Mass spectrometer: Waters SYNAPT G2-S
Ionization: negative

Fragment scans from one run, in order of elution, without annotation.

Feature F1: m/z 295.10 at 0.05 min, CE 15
135.9283 49
138.9885 32
144.8722 83
144.8762 100
147.8994 80
147.9372 32
148.9085 95
159.9003 62
160.9004 31
163.8471 29
166.8727 43
169.8849 56
174.8444 32
189.8748 33
207.8653 93
208.8510 42
209.8774 31
216.8845 49
221.8405 35
223.8294 50
232.8403 67
243.8489 38

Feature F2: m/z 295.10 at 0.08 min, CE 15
116.9359 39
118.9935 30
144.8741 49
149.9043 83
161.8979 63
163.8495 38
189.8793 44
191.8739 57
199.8637 55
206.8597 31
214.8625 29
221.8777 35
225.8749 40
232.8418 31
233.8685 100
235.9814 33
253.8598 35
258.8569 50
276.7960 31
276.8519 30
277.7621 39
280.8096 35

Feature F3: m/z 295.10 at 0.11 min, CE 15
100.9601 27
119.0539 34
120.9437 37
138.9705 34
148.9074 62
156.9157 30
159.0012 32
160.9030 30
160.9309 100
166.8724 28
184.8956 34
189.8842 69
206.8591 28
207.8665 34
212.8635 31
220.9067 57
233.8722 32
234.8362 94
277.7984 26
278.8671 31
280.8097 83
292.7975 31

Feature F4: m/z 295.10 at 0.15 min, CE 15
146.8914 20
148.9038 22
149.8938 20
158.9873 22
183.8390 25
184.8814 24
206.8816 26
207.8402 25
208.8741 30
218.8422 32
226.0132 23
230.8801 24
232.8385 100
232.8472 46
233.8696 25
233.8751 25
235.8425 26
251.8812 43
253.8597 23
254.8667 25
276.8301 22
280.8075 24

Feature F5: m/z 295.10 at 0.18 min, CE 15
76.9738 31
117.9402 19
119.0587 26
132.9096 23
150.9236 32
161.8558 23
190.8778 32
203.8361 34
205.8868 21
205.9201 19
207.8287 34
207.8706 23
219.8701 23
225.8781 24
232.8393 31
233.2043 19
233.8686 100
261.8634 19
272.9237 29
280.8051 27
280.8136 36
292.8147 19

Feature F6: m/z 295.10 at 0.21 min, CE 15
117.9431 37
122.9398 27
132.9106 38
137.8888 43
147.8946 30
148.9039 19
149.9020 19
150.9220 24
157.9075 20
161.8558 20
163.8505 32
183.0175 40
189.8789 68
190.8627 34
191.8825 39
232.8372 18
233.8456 24
233.8665 87
233.8722 24
251.0038 54
261.8563 43
280.8105 100

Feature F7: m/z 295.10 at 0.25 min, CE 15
73.9491 43
114.9916 22
120.0625 13
150.9199 18
150.9243 24
185.0188 16
191.8637 26
203.8331 29
205.8504 19
206.8607 16
207.8559 18
208.8722 19
230.8334 19
232.8394 36
233.8513 36
233.8704 100
234.9001 57
249.8496 14
253.8775 14
276.8555 14
277.9366 14
280.8107 45

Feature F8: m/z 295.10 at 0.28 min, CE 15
114.9922 27
120.9385 23
136.9264 50
146.9379 29
149.8953 24
149.9059 23
150.9202 39
163.8505 36
164.9357 51
168.9047 23
173.9023 28
178.9147 32
185.9683 51
204.8427 38
205.9190 54
206.8591 51
208.8610 52
211.8663 27
232.8384 36
233.8387 57
234.8615 83
280.8083 100

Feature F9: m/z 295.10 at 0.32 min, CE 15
120.9442 31
130.9687 25
144.8720 62
148.9045 50
150.9206 42
159.9011 18
162.9283 18
164.9365 21
183.0204 18
189.8754 78
204.8461 31
206.8589 100
217.9080 12
222.8721 21
229.8336 14
230.8600 23
232.8305 20
232.8380 20
232.8467 15
233.8683 32
252.8420 14
280.8058 73

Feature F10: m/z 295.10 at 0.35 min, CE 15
87.0103 21
118.9335 13
148.9069 10
149.9137 27
159.9037 26
164.9324 10
187.8661 10
194.9799 19
204.8424 13
204.8674 16
205.8730 16
206.8999 14
207.8589 15
221.8484 11
232.8414 100
233.8398 15
233.8699 69
238.8834 10
248.8559 11
258.8580 13
276.8082 15
280.8126 24

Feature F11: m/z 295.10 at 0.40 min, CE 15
117.9421 28
132.9109 18
135.9281 17
148.9083 23
149.8953 41
159.9009 64
160.9320 17
174.9653 32
179.8194 22
183.0189 30
184.8821 21
188.8662 21
189.8704 38
206.8620 71
232.8309 31
232.8399 100
233.8374 18
233.8692 45
235.2213 29
235.8369 27
235.8692 27
248.9111 35

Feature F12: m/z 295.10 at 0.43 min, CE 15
120.9427 81
120.9566 49
132.9072 28
132.9122 44
147.8944 56
160.9277 29
162.8987 93
163.8492 74
164.9331 100
165.9085 77
184.9058 58
203.8350 38
204.8662 66
208.8579 34
222.8715 53
233.8757 30
234.8774 51
235.8346 51
243.8481 77
252.8412 62
260.8349 38
262.8584 36

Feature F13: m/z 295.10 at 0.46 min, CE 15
132.9350 45
146.8901 100
159.8983 16
167.9333 40
173.1723 23
175.8720 26
180.9204 27
184.8721 15
189.8765 29
191.9245 29
201.8715 17
206.9381 17
207.8683 47
215.8852 21
224.0401 40
230.8315 29
232.8383 28
233.8719 52
234.9133 16
275.7823 19
276.8883 24
280.8160 51

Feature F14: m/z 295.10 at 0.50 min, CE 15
73.9496 36
76.9515 25
120.9435 29
121.9480 39
150.9195 33
152.8661 41
161.8947 34
164.9339 66
183.8772 79
189.8769 99
207.8705 62
208.8689 26
219.8697 26
225.8849 31
232.8430 100
233.8694 92
234.8765 41
235.8557 42
254.8640 51
259.8587 37
279.8061 53
280.8433 36

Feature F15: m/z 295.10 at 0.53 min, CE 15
72.0050 33
132.9095 23
146.8913 25
148.9055 54
149.1014 51
154.9538 28
159.9009 22
160.9005 34
191.8679 22
191.9137 43
206.9220 25
207.8654 23
216.8846 41
222.1678 38
232.8404 100
233.8056 74
235.8464 26
253.8701 29
258.8613 32
276.7938 22
278.8246 31
280.8076 40

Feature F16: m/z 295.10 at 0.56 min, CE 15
82.9395 17
114.9928 60
115.9933 25
132.9084 41
132.9324 36
136.9420 34
148.9066 30
150.9198 44
162.8839 20
162.9611 16
189.9016 43
204.9237 20
206.8569 100
206.9283 31
216.8821 20
225.8744 42
232.8405 40
233.8422 22
279.0569 52
279.8170 26
280.8089 26
292.7960 44

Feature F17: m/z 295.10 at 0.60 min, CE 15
123.0484 32
142.1418 37
146.8877 45
148.9042 80
150.9221 55
159.9006 100
160.9827 35
162.8974 37
162.9339 31
173.9779 51
175.9034 32
186.9438 32
189.8788 35
207.8586 54
207.8729 33
216.8786 25
229.0531 43
232.8417 25
233.8705 87
234.2803 44
280.8039 26
280.8141 84

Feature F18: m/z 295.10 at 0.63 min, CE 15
76.9508 42
112.0888 30
117.9431 43
118.9709 62
120.9413 90
147.8973 26
148.9039 33
150.9171 26
156.9149 58
159.8989 61
164.9492 50
168.0295 28
188.8666 31
206.8635 29
208.8546 50
225.8790 49
232.8387 100
233.8359 48
235.8622 31
252.8126 40
252.8508 34
282.7928 29

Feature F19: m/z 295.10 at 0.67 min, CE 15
73.9494 27
101.9607 48
120.9408 33
124.8988 19
149.9119 41
158.9845 30
162.9282 19
167.9452 22
180.9192 30
183.0200 28
189.8786 36
194.8888 67
205.8464 45
225.8676 47
232.8424 100
233.8670 38
248.8350 31
251.9861 41
274.7869 35
277.7693 27
280.8089 21
292.8011 20

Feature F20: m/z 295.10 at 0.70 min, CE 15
115.9921 42
116.9909 43
134.9107 18
138.9499 27
146.8862 22
148.9064 44
159.8990 19
160.9060 19
163.8467 20
164.9017 25
167.8680 24
187.8634 83
189.8766 44
206.8635 33
208.8700 25
232.8407 100
233.8557 26
233.8691 59
234.8514 22
234.8770 28
251.8513 48
278.8136 22

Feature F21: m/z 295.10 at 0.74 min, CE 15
85.9486 30
108.9938 28
114.9950 25
132.9324 28
145.8989 18
145.9385 16
148.9060 16
161.9170 31
173.9033 23
180.9206 28
204.9197 15
207.8640 100
208.8626 29
220.8927 52
232.7517 22
232.8420 31
233.8665 28
243.8896 33
251.8852 19
260.8383 25
278.8532 29
279.8353 16

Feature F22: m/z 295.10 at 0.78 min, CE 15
73.9484 34
117.9402 77
132.9088 55
150.9219 100
154.0047 31
160.9005 25
168.8813 34
187.8395 25
189.8702 31
189.8818 28
190.8808 22
190.9653 24
192.9051 34
206.8875 34
232.8510 36
232.8886 41
233.8693 42
234.8785 40
260.8346 46
263.8055 34
276.8138 28
280.8064 93

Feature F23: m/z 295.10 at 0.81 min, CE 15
108.0249 36
132.9098 61
142.9749 35
149.9155 32
152.9114 52
159.8990 100
161.9323 24
162.9156 22
164.9352 24
174.9612 41
185.8911 26
188.8705 25
190.8898 33
204.9244 20
205.8699 22
207.8633 38
207.8696 18
233.8392 31
235.9040 31
239.9273 35
277.8408 32
280.8054 26

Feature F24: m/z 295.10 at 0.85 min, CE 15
73.9503 61
120.9429 50
122.9383 65
147.8973 50
148.9039 48
150.9220 77
158.9212 79
158.9873 100
159.8994 71
161.8530 56
161.9337 81
164.9338 71
177.9027 42
183.0156 94
183.0231 52
192.8770 37
205.8895 48
206.8605 85
207.9223 53
208.8754 79
234.8714 94
243.8467 85

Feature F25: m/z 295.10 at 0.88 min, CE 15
107.9093 91
120.9445 41
122.9395 75
130.9699 96
132.9113 66
136.9414 39
136.9884 62
144.8752 46
147.8941 41
148.9066 41
173.9051 73
188.8626 43
204.9274 93
216.8827 96
227.9100 100
229.8746 50
232.8372 59
233.8669 86
260.8356 45
277.8141 88
280.8135 57
280.8382 84

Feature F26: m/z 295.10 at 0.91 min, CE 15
120.9429 34
132.9128 87
140.9476 24
143.9009 38
144.8718 46
147.8946 36
148.9199 24
159.9013 70
164.9043 45
166.9282 24
183.0230 26
186.0640 25
190.8868 32
204.8643 31
205.8636 100
206.8591 49
207.8697 26
218.8902 29
226.9440 33
233.8706 27
278.8193 25
280.8089 31

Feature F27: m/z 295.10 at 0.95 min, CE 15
86.9798 58
100.9294 38
117.9388 56
120.9433 54
122.9471 28
133.9294 33
148.9039 28
150.9195 31
158.9856 53
159.9363 31
161.9324 32
206.8618 100
208.8763 32
216.8869 85
219.8635 41
225.8782 40
230.8834 32
243.8437 49
261.8543 53
276.8812 37
277.7693 32
280.8067 37

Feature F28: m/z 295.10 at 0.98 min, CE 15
89.9180 19
114.9938 100
120.9421 42
120.9507 25
134.9232 34
141.9400 20
142.9571 60
143.9558 18
148.9070 22
157.9156 21
159.9029 22
161.9249 19
164.9352 22
176.9158 21
184.9177 22
188.8675 96
204.9222 42
205.9138 29
206.9503 25
231.9996 24
248.9186 19
250.9200 20

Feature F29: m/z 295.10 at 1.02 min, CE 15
92.9232 33
102.9766 18
114.9936 28
120.9457 100
122.9423 29
136.8806 17
136.9288 30
144.9377 17
160.9239 27
164.9346 89
180.9204 22
188.8671 28
191.8748 20
204.9166 23
205.9251 16
206.8560 29
206.9239 19
214.9461 20
220.8962 20
248.8896 20
250.9128 60
258.9333 18

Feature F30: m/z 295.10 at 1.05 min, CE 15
71.0018 54
114.9927 57
120.9433 41
133.9295 34
134.9641 42
140.9191 50
142.9599 43
144.9484 40
147.8988 47
160.9264 100
160.9816 53
162.9626 50
164.9349 71
176.9245 36
188.9456 46
189.8764 38
190.9227 36
196.8864 44
206.9188 56
209.9183 40
232.9216 47
276.9138 36

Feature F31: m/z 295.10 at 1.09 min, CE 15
71.0007 57
72.0037 6
86.9973 5
87.9070 4
92.0276 12
114.9926 97
115.9941 11
116.9901 25
117.9394 13
131.0427 5
132.9247 18
141.0366 6
144.9519 11
158.9854 100
159.9855 20
160.9820 27

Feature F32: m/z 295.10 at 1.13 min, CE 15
71.0005 70
73.9495 25
86.9781 31
114.9933 54
115.9912 43
115.9976 20
116.9905 28
117.9381 20
117.9421 73
158.9846 100
159.9533 38
162.9394 15
164.0422 26
174.9630 23
201.9274 24

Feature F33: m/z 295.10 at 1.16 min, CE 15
88.0467 55
116.9354 70
118.9346 89
152.0908 50
159.8983 45
167.0047 73
187.8725 64
192.9139 43
194.9435 68
205.8702 100
216.8844 79
231.8783 62
232.8339 61
233.8672 59
234.8428 46
247.9421 50
258.8756 84
260.0105 91
276.8516 93
276.8908 57
277.8057 48
280.8176 62

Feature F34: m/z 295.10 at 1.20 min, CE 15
114.0051 11
116.9679 6
127.9503 8
178.9118 6
206.8594 6
207.8587 7
208.8761 10
223.9928 7
226.9407 6
232.8339 11
232.8404 7
243.8456 7
257.8566 9
258.8559 8
275.8853 8
275.8922 22
276.8879 100
276.8992 17
277.8905 13
278.8908 9
279.8409 8
280.8858 6

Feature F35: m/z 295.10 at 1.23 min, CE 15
116.9940 45
131.0689 40
136.9420 25
142.9701 40
143.9021 24
148.9044 31
150.9208 24
154.9197 32
160.0560 32
161.0373 39
164.0035 23
166.0166 26
173.8981 25
184.0017 32
196.9381 23
207.9223 42
211.0811 45
226.1181 29
232.8377 100
233.8959 26
258.9398 28
280.8056 40

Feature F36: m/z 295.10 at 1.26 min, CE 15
132.9116 55
143.8992 58
162.8995 100
164.8606 51
167.0052 70
170.0140 81
174.0634 51
181.0700 63
181.0880 47
184.0492 48
189.0966 53
191.0917 49
206.8565 51
209.0594 53
213.0858 49
217.1058 83
223.1073 49
233.8430 56
233.8704 71
252.0924 66
265.1080 53
278.8488 66

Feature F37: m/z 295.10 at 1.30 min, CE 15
126.9397 38
136.9246 40
147.9011 50
158.0524 35
163.1073 38
169.0685 42
173.0580 51
173.9046 35
186.0074 32
186.0708 40
190.9716 41
194.9300 33
200.0925 48
205.1429 35
211.0955 100
219.0621 47
230.9508 43
233.8701 58
252.0860 37
267.1323 44
269.0817 48
276.8519 35

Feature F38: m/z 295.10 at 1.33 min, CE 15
118.0558 71
119.0491 67
121.0467 53
140.9925 67
151.9090 48
162.9348 55
164.9322 50
176.0546 61
184.8731 61
197.0756 47
207.8682 50
210.1103 54
217.1086 100
218.0925 85
223.0851 43
230.9465 69
232.8409 74
232.8605 42
240.8813 58
243.8518 43
278.1049 48
278.7984 50

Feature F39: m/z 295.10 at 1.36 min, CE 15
123.9403 26
136.9379 28
145.0847 38
156.9156 40
159.9009 31
160.9068 30
164.9341 100
166.9014 38
167.0532 30
184.0803 41
197.0661 37
207.8709 46
208.8637 35
208.8731 27
209.0328 34
220.8686 27
225.8561 34
235.1345 40
237.0711 33
247.8501 35
254.1455 31
273.9138 36

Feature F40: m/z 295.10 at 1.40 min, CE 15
75.9641 34
106.0471 40
120.9242 34
120.9412 100
145.9566 37
159.9017 83
164.9025 40
164.9343 30
174.9186 33
178.9115 31
179.0635 52
198.9171 39
224.8449 69
226.8485 48
228.8360 36
228.8407 42
234.9422 50
235.0835 43
238.8431 36
246.8531 30
257.9034 30
276.1257 35

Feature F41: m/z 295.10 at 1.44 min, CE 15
80.9662 100
86.9750 47
134.8963 99
136.8891 55
164.9274 46
166.8639 48
168.8620 70
181.0102 52
184.8689 57
185.8710 97
201.0701 39
204.8470 38
207.0587 68
214.9238 71
225.8658 82
226.8367 54
231.9261 66
233.8401 84
243.8379 42
246.8357 37
261.8449 63
276.7686 53

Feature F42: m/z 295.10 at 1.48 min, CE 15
108.9400 21
120.9387 54
127.8730 24
134.8943 27
136.9369 36
141.8688 19
150.8902 25
160.8380 26
160.8445 32
166.8672 100
166.9236 28
166.9275 26
194.9740 45
196.9181 35
207.8582 49
238.8475 30
238.9633 45
243.8363 72
257.7870 32
257.7939 22
259.7885 53
261.8419 46

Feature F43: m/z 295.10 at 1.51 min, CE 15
103.9229 17
120.9376 18
122.9384 18
134.8953 22
135.9026 23
144.8688 18
162.8420 21
166.8688 36
168.8650 18
170.8958 24
178.8873 29
178.9062 21
207.8595 100
222.8604 32
227.8286 19
232.8283 28
243.8344 18
243.8849 22
245.8356 26
259.7997 23
261.8499 19
278.7992 21

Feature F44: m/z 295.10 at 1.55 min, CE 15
114.9023 54
116.9336 35
118.9007 42
120.9365 48
134.8951 40
135.9026 43
136.8915 46
159.8561 33
159.8916 39
162.8439 38
164.8952 54
164.9273 51
170.8914 42
184.8807 46
184.8957 50
226.8332 43
232.8294 53
232.8336 100
243.8386 76
248.8423 38
251.7854 36
263.8444 34

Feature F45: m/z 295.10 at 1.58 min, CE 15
73.9452 54
92.9254 56
132.9046 52
132.9298 72
134.9173 59
147.8910 64
160.8402 49
160.9261 48
162.8384 46
163.8418 51
164.9241 87
168.8630 59
188.8585 100
191.8593 46
225.8647 48
238.8689 59
243.8379 72
253.2269 48
256.7841 49
261.8450 69
276.7745 79
280.7971 66

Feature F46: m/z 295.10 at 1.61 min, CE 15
147.8942 38
150.0217 30
159.8893 67
164.8431 97
164.8735 28
166.9253 26
167.9635 45
168.8607 54
170.8857 22
180.8605 27
187.8654 53
206.8498 100
207.8529 24
218.8633 31
221.8400 26
226.9350 27
233.8334 31
243.8405 60
250.8428 25
261.8349 29
277.7668 37
280.7965 46

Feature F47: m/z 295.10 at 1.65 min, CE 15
83.9347 34
120.9341 23
120.9399 94
132.9055 90
136.9335 100
144.9290 26
159.8757 30
160.0031 24
160.9785 30
162.8603 43
162.9611 32
163.8407 77
163.8467 26
166.8688 27
191.8613 44
232.8302 74
233.8701 31
234.8676 30
238.9679 46
240.8737 51
243.8338 32
261.8533 73

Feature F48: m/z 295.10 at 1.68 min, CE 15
89.0265 48
99.9467 55
114.9884 58
116.9856 58
122.8937 55
154.9451 65
160.8915 100
164.9268 65
166.8671 79
192.8719 44
204.8345 45
229.8437 55
233.8601 69
238.8564 49
239.8373 68
244.8408 80
259.8831 56
278.7925 55
278.8240 46
278.8300 63
279.7941 59
280.8024 76

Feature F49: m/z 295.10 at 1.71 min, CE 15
78.9588 55
131.8984 65
148.8990 70
156.9809 58
161.9083 55
164.8980 80
164.9912 45
165.0665 56
166.9110 47
173.8994 48
192.9054 44
205.8187 47
206.8606 45
207.8322 42
207.8558 60
210.0436 48
211.9069 100
222.8503 62
232.8349 45
248.8615 85
253.2501 59
278.8818 53

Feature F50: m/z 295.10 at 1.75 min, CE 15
86.9783 61
93.0361 50
132.8997 91
154.9159 46
156.9122 46
164.8974 62
164.9262 39
165.0920 71
165.9012 41
166.0648 41
173.8966 100
174.9554 39
206.8291 84
208.8682 68
211.9106 46
217.8855 50
230.8419 52
252.8818 50
274.0550 66
276.8857 52
277.8898 41
280.7939 48

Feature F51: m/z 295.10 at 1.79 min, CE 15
114.9884 54
117.8443 67
120.9357 44
121.0412 46
132.9046 98
136.9375 48
149.9098 99
150.9188 84
180.9699 49
184.9789 67
189.9382 52
204.8719 59
205.8537 64
206.9597 56
216.8734 100
228.9357 71
232.8281 95
233.8612 71
234.8238 49
276.8133 46
278.8784 64
279.8390 56

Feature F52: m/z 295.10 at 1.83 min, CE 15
114.9917 35
122.9364 62
140.9408 28
147.8906 84
152.9343 80
164.9287 86
169.0147 39
183.9531 24
189.8712 34
202.8708 30
205.8308 29
206.8513 32
208.8682 30
213.8584 29
216.8757 45
227.8938 30
228.9655 29
232.8322 100
234.8271 25
234.8393 35
235.8618 42
260.8239 27

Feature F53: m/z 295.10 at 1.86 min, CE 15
120.9392 74
134.9213 28
136.9219 22
147.8917 100
148.8694 20
148.8982 88
150.8983 94
162.8943 43
177.8858 24
179.9765 30
182.8708 26
189.8670 23
201.1665 32
206.8461 35
207.8615 35
216.8735 28
230.9936 38
232.8348 43
234.8607 54
279.8208 26
280.7980 49
287.2787 49

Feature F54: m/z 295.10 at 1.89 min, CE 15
78.9597 27
99.9269 21
99.9311 22
118.9276 25
146.9440 73
156.9810 44
159.8986 30
163.8423 37
164.9290 77
166.9232 21
175.9087 20
183.0099 25
195.9596 37
203.0592 22
216.1059 22
222.8593 26
225.2271 35
232.8283 100
232.8339 35
232.8577 38
234.8308 38
279.8058 67

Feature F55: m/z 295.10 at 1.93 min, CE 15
70.9987 100
109.9035 25
138.9657 29
146.9033 31
148.8991 53
148.9027 23
149.9001 23
149.9091 48
150.9161 68
170.8833 44
207.8551 27
208.9216 25
210.8541 31
218.8589 24
231.8169 40
232.8311 52
234.8339 27
234.8447 31
243.8391 55
278.8015 32
278.8380 37
280.8242 25

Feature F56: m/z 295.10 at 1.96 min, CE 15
70.9972 46
120.9338 61
132.9045 100
144.0551 98
147.8928 61
152.9100 51
153.8930 39
163.8443 41
181.9393 54
183.0141 41
184.9942 53
190.9263 86
204.9596 71
230.8244 39
231.0769 63
231.8551 39
235.8453 66
245.8570 88
248.8316 47
253.2512 39
261.8506 51
276.8157 39

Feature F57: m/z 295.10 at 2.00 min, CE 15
76.9697 43
117.9338 100
132.9257 36
140.9406 31
145.8906 26
159.8919 35
165.9496 51
166.8631 42
173.8934 44
181.8908 47
190.8793 29
204.8760 27
206.8480 43
207.8574 88
216.8573 42
226.8355 57
230.8576 30
232.8281 23
247.8571 57
251.7910 51
251.8893 31
260.8274 44

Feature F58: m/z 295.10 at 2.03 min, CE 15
76.9726 75
117.9335 50
120.9370 63
122.9325 24
133.9241 24
134.9064 20
147.8973 42
159.8935 68
160.9214 35
161.0382 23
164.9232 34
182.9863 23
205.8757 35
206.8537 26
207.8766 41
207.9960 21
208.8681 35
223.8262 30
234.8446 29
276.7893 29
276.9699 30
280.7982 100

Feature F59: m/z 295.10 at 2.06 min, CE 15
70.9968 88
116.9264 71
120.9386 51
122.9325 57
150.8964 37
151.9048 67
156.8890 96
163.8989 65
164.9260 33
188.8551 63
199.0625 75
206.8464 35
208.8682 55
216.8701 51
220.8566 35
226.8355 100
234.8339 43
234.8869 86
250.9665 78
266.0757 45
276.8733 61
292.7886 61

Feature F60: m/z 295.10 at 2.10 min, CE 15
108.0233 19
117.9348 30
120.9390 23
148.9128 16
150.9187 16
159.8905 21
163.0514 25
166.8660 17
168.0471 36
173.8925 17
174.8633 29
183.8885 19
194.9022 17
205.8628 25
206.8510 19
218.8609 18
219.8595 17
226.8792 19
230.9142 22
232.8337 100
233.8567 16
260.8248 16

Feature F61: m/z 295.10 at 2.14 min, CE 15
106.1314 49
106.9649 35
117.9372 65
120.9375 41
122.9323 36
132.9063 33
156.9124 59
160.0535 33
165.9019 35
166.8654 36
168.8618 81
180.9716 36
205.8656 68
210.8588 44
222.0749 41
226.2248 35
232.8308 100
233.8608 81
233.9305 36
251.9364 51
260.8755 57
286.3029 38

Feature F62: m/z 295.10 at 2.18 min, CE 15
116.9318 43
134.9876 42
156.8960 36
158.8892 49
160.8907 100
160.8980 46
164.8925 68
172.9582 50
175.0635 42
177.8992 70
189.8672 47
191.8673 52
196.9261 68
207.9976 50
208.8574 57
213.8612 41
214.8670 43
216.8720 85
230.2853 45
232.8285 51
243.8348 99
251.8696 45

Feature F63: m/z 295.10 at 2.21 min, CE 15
69.9805 36
75.8874 33
84.9416 69
94.9261 89
132.9031 33
136.9341 51
149.9097 36
155.8859 91
158.9124 80
182.8749 42
206.8340 64
207.8303 36
207.8949 36
232.8284 60
232.8368 36
233.8638 56
235.8576 62
252.8064 58
262.8247 100
276.8415 44
278.8441 98
280.8092 44
